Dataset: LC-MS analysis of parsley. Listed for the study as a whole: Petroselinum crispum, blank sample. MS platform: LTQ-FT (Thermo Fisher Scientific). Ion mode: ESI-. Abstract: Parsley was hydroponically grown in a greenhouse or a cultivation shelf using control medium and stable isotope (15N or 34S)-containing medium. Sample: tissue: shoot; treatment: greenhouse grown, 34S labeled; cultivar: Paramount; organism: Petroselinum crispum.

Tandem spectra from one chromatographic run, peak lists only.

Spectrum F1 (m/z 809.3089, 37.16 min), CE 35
m/z: 273.1588 325.1401 463.2438 483.2910 563.8237 589.0934 590.4797 605.6426 633.3572 677.7126 680.4833 719.4886 743.5655 749.1746 757.5314 774.3237 791.2294 792.5281
Height: 16 27 16 100 18 20 20 23 34 28 26 23 20 34 15 29 21 21

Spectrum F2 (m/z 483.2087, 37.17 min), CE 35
m/z: 156.9652 161.0224 173.0280 175.0118 307.2688 347.0711 365.2345 377.2376 403.2587 407.3557 421.2810 423.2968 447.2546 465.2207
Height: 14 23 6 30 100 3 16 6 14 5 6 82 12 76

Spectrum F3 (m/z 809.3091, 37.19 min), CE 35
m/z: 268.1568 325.1378 326.3745 345.2634 480.1651 483.4315 513.0059 531.5067 580.6413 583.3428 629.1531 645.2670 673.4286 703.1185 717.1065 749.4146 767.3599 791.4815
Height: 17 27 7 10 19 57 7 7 26 18 7 22 19 16 19 42 28 100

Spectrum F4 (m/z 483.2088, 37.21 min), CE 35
m/z: 157.0795 160.8861 174.9903 283.2422 289.2577 307.3122 321.2817 346.6678 365.2878 377.2996 403.4013 421.2308 423.2386 447.1746 465.2570
Height: 21 14 36 3 3 100 4 5 20 11 7 6 85 14 96

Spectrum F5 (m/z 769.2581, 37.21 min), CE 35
m/z: 325.1345 363.3301 387.0769 430.9846 443.2684 447.4020 575.6727 579.3668 592.6853 593.4687 597.7577 625.6307 631.5455 646.6537 653.6111 683.3313 709.4391 751.1741
Height: 59 9 4 6 58 7 4 4 17 25 6 5 11 11 11 6 7 100

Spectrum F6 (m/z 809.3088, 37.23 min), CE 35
m/z: 325.1486 327.3786 373.1731 461.7334 481.3147 483.1996 508.7880 581.3291 633.5081 645.3619 646.9965 673.4820 688.3936 691.3154 721.2051 764.8973 765.6002 791.2128
Height: 50 5 5 7 12 100 6 9 5 13 7 8 8 16 15 9 5 35

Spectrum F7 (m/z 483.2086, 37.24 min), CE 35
m/z: 156.9332 159.1639 161.0525 174.9165 241.2073 301.2792 307.2150 337.0241 347.2821 365.2422 377.1164 403.3127 421.3890 423.3445 437.3407 447.2758 465.2218
Height: 17 4 16 38 4 4 100 4 9 18 10 11 15 63 6 13 87

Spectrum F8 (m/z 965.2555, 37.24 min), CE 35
m/z: 477.1241 629.2679
Height: 100 35

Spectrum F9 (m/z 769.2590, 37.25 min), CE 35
m/z: 310.7729 325.1812 344.8692 431.2001 443.2269 537.2382 559.3860 561.2492 593.5541 607.3094 625.4962 646.6281 692.7012 695.4483 706.5010 709.3704 738.3461 751.1207
Height: 5 100 7 5 69 5 9 8 12 13 8 15 10 4 4 7 4 82

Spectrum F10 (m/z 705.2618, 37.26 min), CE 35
m/z: 325.2207 376.1072 377.0771 379.1212 540.1362 541.1887 542.4889 543.1045 585.2214
Height: 4 35 34 100 29 53 4 13 5

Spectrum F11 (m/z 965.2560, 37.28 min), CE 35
m/z: 356.7604 477.1615 638.5635 639.2814 946.0327
Height: 9 100 26 4 5

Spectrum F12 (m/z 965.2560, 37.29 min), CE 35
m/z: 299.0261 300.1220 315.0302 477.1215 478.1425 520.0308 639.2452 640.1976 741.7071 767.2878 804.0775 947.4058 957.0626
Height: 6 6 7 79 100 3 34 52 3 4 4 4 8

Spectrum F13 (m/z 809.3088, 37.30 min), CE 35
m/z: 485.2224
Height: 100

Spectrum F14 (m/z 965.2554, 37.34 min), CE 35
m/z: 477.0607 519.1376 639.1296 921.7278 947.1757
Height: 100 31 49 40 15

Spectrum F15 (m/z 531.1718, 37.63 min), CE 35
m/z: 413.2355 431.1603 473.0663 487.0789 513.0555
Height: 13 12 16 100 13

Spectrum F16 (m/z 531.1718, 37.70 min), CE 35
m/z: 413.1407 431.1505 473.0795 487.0811 513.1114
Height: 11 11 5 100 13

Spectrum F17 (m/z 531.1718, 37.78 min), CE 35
m/z: 413.1595 431.2654 487.0850 513.1177
Height: 12 10 100 12

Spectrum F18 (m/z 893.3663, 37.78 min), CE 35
m/z: 327.1610 361.2559 386.9763 413.2028 430.9655 461.0775 487.1551 506.4943 530.9182 605.1545 628.1965 633.6292 673.4688 729.8587 731.2264 849.4075 873.3670 875.5196
Height: 16 37 45 82 100 12 93 35 14 11 19 10 17 29 40 30 15 18

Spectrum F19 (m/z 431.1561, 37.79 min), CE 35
m/z: 130.9346 137.0324 148.9126 160.8804 250.7912 269.1023 281.0738 285.3069 293.0901 299.1420 387.2169
Height: 5 100 6 4 6 34 9 3 7 38 18

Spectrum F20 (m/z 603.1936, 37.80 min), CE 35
m/z: 413.2454 431.1863 465.1668 585.3119
Height: 14 100 4 15

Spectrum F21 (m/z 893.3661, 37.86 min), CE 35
m/z: 299.1425 345.3693 387.1070 413.2375 430.9354 461.1667 531.1404 547.7288 568.8580 639.2131 671.0797 701.6412 707.5539 742.3771 830.8674 863.6497 874.4557 875.5491
Height: 18 17 69 18 100 73 25 9 22 15 12 17 10 15 10 34 29 39

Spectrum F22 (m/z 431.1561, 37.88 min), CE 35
m/z: 137.0604 149.1718 190.9850 268.0435 269.1646 299.2209 311.0074 369.1856 371.2147 387.1411 401.1830 413.3396
Height: 39 6 10 19 100 9 9 7 5 20 7 6

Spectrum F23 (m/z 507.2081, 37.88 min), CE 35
m/z: 214.1303 376.0794 461.4099 462.3303 464.3214 490.1695
Height: 15 22 13 100 4 5

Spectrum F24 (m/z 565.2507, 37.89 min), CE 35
m/z: 401.2128 402.2443 519.2253
Height: 4 7 100

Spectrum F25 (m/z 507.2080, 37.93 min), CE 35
m/z: 461.3070
Height: 100

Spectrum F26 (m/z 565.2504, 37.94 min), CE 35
m/z: 519.2941
Height: 100

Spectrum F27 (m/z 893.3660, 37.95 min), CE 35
m/z: 387.0765 430.7644 461.1460 463.9487 470.2667 502.3378 537.0399 539.3032 707.6402 717.7688 741.6160 761.3399 803.6948 839.2566 856.3238 857.3923 874.5428 875.4227
Height: 45 97 98 36 26 34 45 92 53 48 40 32 65 63 52 72 100 83

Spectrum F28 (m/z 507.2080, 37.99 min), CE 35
m/z: 461.2363
Height: 100

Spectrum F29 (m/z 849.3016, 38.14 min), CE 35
m/z: 377.1309 417.4964 447.3780 519.1110 523.4614 578.9180 663.3987 669.1752 672.3788 673.3359 720.4556 733.6765 759.2101 761.3724 762.6286 805.2579 829.3487 831.2122
Height: 10 17 12 17 25 23 17 23 14 19 10 20 14 25 17 100 35 67

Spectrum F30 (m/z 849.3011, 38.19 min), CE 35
m/z: 355.2537 485.2680 579.2420 643.2299 649.5456 671.5358 686.8879 687.5001 713.3630 714.8889 717.4471 720.0063 789.2918 804.9205 807.4885 817.2211 829.4769 831.1673
Height: 13 40 17 10 13 15 18 19 14 12 88 15 31 38 19 16 100 66

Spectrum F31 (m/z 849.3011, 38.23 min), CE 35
m/z: 329.2905 339.2087 355.0869 413.1667 485.2844 535.4404 579.1611 587.5461 597.0656 625.7773 673.4947 687.1802 716.2139 717.0394 763.0968 805.2090 829.2863 831.2140
Height: 10 15 31 12 14 11 27 11 14 17 15 42 28 71 17 37 100 13

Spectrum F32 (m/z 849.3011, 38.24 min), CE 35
m/z: 355.9459 403.0065 448.0773 467.8278 482.1823 506.8691 514.2290 585.7017 630.4465 663.1108 674.5589 676.3252 718.3242 732.4072 790.0817 817.9836 830.0587 832.4147
Height: 100 46 77 64 71 40 40 33 50 23 64 36 31 55 29 35 54 97

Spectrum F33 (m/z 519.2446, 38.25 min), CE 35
m/z: 158.9018 160.9403 179.0867 191.1346 207.1989 225.0910 232.9602 293.0874 343.2027 365.1887 369.2288 387.2064 401.1740 475.2713 501.2570
Height: 6 22 4 20 25 44 100 79 6 11 5 70 33 3 45

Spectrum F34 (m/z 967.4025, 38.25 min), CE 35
m/z: 835.4661 841.1585 848.8558 949.2429
Height: 100 89 43 41

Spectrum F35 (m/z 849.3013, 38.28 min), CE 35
m/z: 277.0270 351.0755 355.0804 404.0287 494.5916 508.3069 524.1756 536.0963 545.8832 566.2413 577.2057 626.5609 685.3031 690.2216 718.2003 736.5994 814.7250 830.3554
Height: 43 27 38 22 42 48 38 32 44 36 41 39 25 28 100 25 22 78

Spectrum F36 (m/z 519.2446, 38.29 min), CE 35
m/z: 160.9844 172.9592 178.8881 191.1078 207.1220 214.8947 225.1966 233.0172 293.1747 341.2261 342.2313 343.2002 365.2962 387.2424 401.2224 458.7575 474.3123 501.2953
Height: 25 4 5 17 21 5 68 88 100 5 6 7 9 75 22 3 7 36

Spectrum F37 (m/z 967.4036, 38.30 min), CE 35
m/z: 675.4122 789.2137 949.2788 950.3665
Height: 52 50 70 100

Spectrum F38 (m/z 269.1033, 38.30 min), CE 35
m/z: 101.0136 112.9789 143.0228 158.9486 161.0012
Height: 19 10 4 6 100

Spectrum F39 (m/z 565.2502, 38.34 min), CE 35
m/z: 519.2493
Height: 100

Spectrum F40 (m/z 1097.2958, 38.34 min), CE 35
m/z: 583.3582
Height: 100

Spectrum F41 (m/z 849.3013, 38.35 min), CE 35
m/z: 298.7646 335.3267 355.1007 464.3565 482.1301 514.2877 654.0476 670.3264 672.7032 674.3542 686.3151 690.4666 700.5721 752.2927 806.3212 818.2365 830.3486 832.2662
Height: 33 19 55 23 45 36 20 26 17 23 20 45 25 29 36 17 76 100

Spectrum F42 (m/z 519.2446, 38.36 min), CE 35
m/z: 149.0592 161.0408 191.0470 207.1814 215.1714 225.1328 233.1032 275.1587 293.1130 315.0316 342.0814 343.1777 357.1624 365.2458 387.2296 401.1718 474.2097 501.1618
Height: 5 19 23 5 4 57 100 5 100 4 9 26 17 4 72 24 9 20

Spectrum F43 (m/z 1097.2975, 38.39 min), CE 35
m/z: 884.8320 906.4073 1076.9231
Height: 100 21 41

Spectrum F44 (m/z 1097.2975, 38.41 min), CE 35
m/z: 402.0133 651.2457 664.5137 708.4140 742.1174 975.4602 1024.4465 1053.4506 1054.3805 1080.7871
Height: 34 52 25 25 30 37 100 66 49 35

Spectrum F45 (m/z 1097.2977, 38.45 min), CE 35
m/z: 357.3716 655.5417 853.1412 969.3772 1079.1543
Height: 40 42 100 43 38

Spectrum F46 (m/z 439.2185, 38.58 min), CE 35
m/z: 160.9674 307.2058
Height: 8 100

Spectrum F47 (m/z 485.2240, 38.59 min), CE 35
m/z: 439.2929
Height: 100

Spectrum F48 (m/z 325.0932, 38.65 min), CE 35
m/z: 100.9864 113.0094 119.0201 143.0138 158.9527 160.9599 162.9749
Height: 16 15 49 7 9 100 12

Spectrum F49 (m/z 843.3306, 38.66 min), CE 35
m/z: 325.1365 379.1082 516.2631 517.2903 549.3908 667.5298 681.2762 799.2902 825.2481
Height: 100 4 4 11 9 6 6 3 4

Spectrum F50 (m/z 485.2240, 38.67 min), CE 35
m/z: 439.2526
Height: 100

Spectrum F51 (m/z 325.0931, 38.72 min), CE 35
m/z: 100.9892 113.0283 119.0375 143.0045 159.0321 161.0578 162.9886
Height: 15 13 44 6 9 100 12

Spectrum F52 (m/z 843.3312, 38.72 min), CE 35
m/z: 325.1519 361.1519 373.2906 487.2740 505.3200 516.1592 517.1800 531.0778 549.2122 639.3456 667.3794 680.3154 681.4238 799.5334 824.4935 825.4843
Height: 100 3 4 5 3 10 18 4 22 7 8 6 7 9 5 6

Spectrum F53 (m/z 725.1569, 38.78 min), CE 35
m/z: 519.1611 561.2038 585.2462 603.1200 681.1630
Height: 100 11 4 4 36

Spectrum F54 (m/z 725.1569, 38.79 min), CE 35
m/z: 519.2908 520.2742 562.1966 603.0192 665.6236 681.2916 682.2723 708.3151
Height: 64 100 19 4 3 10 60 7

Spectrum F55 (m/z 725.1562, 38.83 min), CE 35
m/z: 519.1268 561.1750 585.2571 603.0449 681.2753
Height: 100 11 4 4 33

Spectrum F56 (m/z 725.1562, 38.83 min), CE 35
m/z: 477.2107 519.1334 520.1580 561.1237 562.2676 585.1329 602.8948 681.1902 682.2514
Height: 5 100 21 11 3 3 4 29 10

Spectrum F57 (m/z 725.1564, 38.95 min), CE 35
m/z: 519.1804 520.2244 521.2159 561.2989 562.2695 563.1629 587.0480 604.8314 681.0982 682.6255 683.3358
Height: 23 41 100 4 5 15 4 6 4 13 49

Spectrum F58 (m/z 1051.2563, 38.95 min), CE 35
m/z: 454.2230 457.2598 459.1711 873.8424 875.4225 876.4130 878.6019 986.4718 1007.4973 1016.6816
Height: 16 12 16 28 100 57 8 18 21 11

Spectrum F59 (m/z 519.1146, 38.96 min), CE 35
m/z: 243.1724 271.0563 285.0544 286.1904 299.0272 300.1010 314.0704 315.1158 329.2207 357.1175 459.2831
Height: 5 8 13 4 7 4 100 34 4 24 4

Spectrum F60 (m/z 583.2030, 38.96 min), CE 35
m/z: 179.0495 195.0497 327.1542 375.0554 536.1202 536.8457
Height: 3 12 5 100 9 98

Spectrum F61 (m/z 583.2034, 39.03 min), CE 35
m/z: 195.0414 327.3022 375.1393 536.7879
Height: 11 4 100 92

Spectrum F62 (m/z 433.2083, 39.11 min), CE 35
m/z: 151.0664 178.8662 271.1456 387.2509 415.2936
Height: 3 6 100 14 10

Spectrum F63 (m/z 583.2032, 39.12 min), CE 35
m/z: 195.0756 327.2045 375.1209 536.0532 536.9244 539.3870 564.4286
Height: 10 11 100 7 57 3 4

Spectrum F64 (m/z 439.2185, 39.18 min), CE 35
m/z: 161.0412 307.1188
Height: 9 100

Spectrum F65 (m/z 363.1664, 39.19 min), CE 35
m/z: 112.9396 161.0101 183.0703 199.0873 201.1911 281.2222 317.2672 345.3181
Height: 3 4 100 3 49 3 7 46

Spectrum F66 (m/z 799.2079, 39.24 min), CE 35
m/z: 239.0488 240.1460 255.0370 283.0666 284.1441 295.2310 299.1907 313.1244 341.0570 397.2289 485.1502 605.2745 623.1860 731.2812
Height: 5 7 9 11 14 3 100 12 10 3 4 6 95 4

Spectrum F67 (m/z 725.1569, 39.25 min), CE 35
m/z: 477.1409 519.1425 561.0650 681.0921
Height: 4 100 6 13

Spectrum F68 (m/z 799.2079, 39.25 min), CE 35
m/z: 239.1101 240.0199 254.9193 256.0497 283.2018 284.0621 285.2133 297.2875 298.2176 299.0895 300.1335 313.0383 341.0657 485.1777 605.2354 623.2308 624.2161
Height: 3 6 7 3 9 12 3 3 10 100 18 11 10 4 7 74 29

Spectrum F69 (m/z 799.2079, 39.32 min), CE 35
m/z: 239.1828 240.1729 255.1398 283.0428 284.0934 298.3131 299.1227 313.1123 341.1087 353.2103 397.3149 485.1428 605.2276 623.1852 754.9547
Height: 4 6 8 8 13 16 100 13 9 3 3 3 6 88 3

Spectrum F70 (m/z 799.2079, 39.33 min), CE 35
m/z: 239.0961 240.1007 255.0819 256.1590 283.0854 284.0710 298.1080 299.0920 300.1429 313.1133 341.0426 371.1822 485.2532 605.1565 623.2312 624.2072
Height: 4 7 8 3 9 12 8 100 20 13 10 3 4 5 66 30

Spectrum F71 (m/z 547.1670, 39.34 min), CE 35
m/z: 429.1619 447.1663 489.2960 503.1732 529.1710
Height: 72 26 13 100 60

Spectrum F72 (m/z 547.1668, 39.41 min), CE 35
m/z: 429.1718 447.2067 489.2610 503.2150 529.1780
Height: 66 23 7 100 50

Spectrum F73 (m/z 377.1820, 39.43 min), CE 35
m/z: 161.0689 164.1358 179.1541 190.7893 251.2338 274.9522 277.0621 296.9580 317.1480 331.3260 333.2452 359.1704
Height: 4 4 9 8 5 8 9 5 13 100 7 36

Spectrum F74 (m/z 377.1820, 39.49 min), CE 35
m/z: 161.0069 195.2306 215.0670 239.1195 250.9492 275.3282 305.3712 315.0888 317.2929 329.0598 331.2493 333.0053 335.3421 345.2115 359.3631
Height: 5 4 10 4 8 6 7 8 6 6 100 4 6 4 14
